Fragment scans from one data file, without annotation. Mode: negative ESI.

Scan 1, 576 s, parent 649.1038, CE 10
335.0382   100

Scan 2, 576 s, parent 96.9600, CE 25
78.9588   7, 79.9572   6, 96.9599   100

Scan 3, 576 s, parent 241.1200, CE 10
197.1296   4, 241.1196   100

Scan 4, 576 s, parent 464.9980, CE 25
113.0243   16, 175.0246   6, 187.0070   14, 192.9819   14, 220.9769   29, 234.9926   6, 246.9926   37, 248.9720   11, 256.9747   10, 289.0032   38, 289.0721   9, 290.9824   8, 302.9808   6, 307.0137   5, 310.9852   46, 314.9802   10, 327.0469   15, 351.0037   100, 372.9860   8, 397.0091   53, 418.9910   10

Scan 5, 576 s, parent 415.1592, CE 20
113.0237   7, 347.1709   100, 348.1743   9, 415.1591   34

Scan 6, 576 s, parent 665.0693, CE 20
137.0243   4, 187.0069   6, 234.9925   16, 246.9926   48, 248.9719   26, 289.0033   19, 290.9824   7, 307.0138   15, 308.9932   21, 313.0033   57, 351.0093   25, 406.9931   9, 489.0354   100, 507.0460   4, 527.0363   5

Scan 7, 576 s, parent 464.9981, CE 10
327.0468   6, 397.0090   76, 418.9911   100, 464.9963   49

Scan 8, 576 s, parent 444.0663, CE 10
398.0595   100, 444.0654   40

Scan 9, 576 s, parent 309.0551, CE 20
180.0119   100, 181.0155   6

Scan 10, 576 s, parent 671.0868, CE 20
335.0387   100, 357.0212   11, 495.0520   5

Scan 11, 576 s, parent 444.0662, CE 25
113.0242   4, 172.9913   5, 182.0280   5, 187.0070   7, 314.1070   45, 398.0595   100

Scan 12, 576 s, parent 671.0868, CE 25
137.0243   8, 335.0387   100, 357.0212   7

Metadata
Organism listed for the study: Homo sapiens
Title: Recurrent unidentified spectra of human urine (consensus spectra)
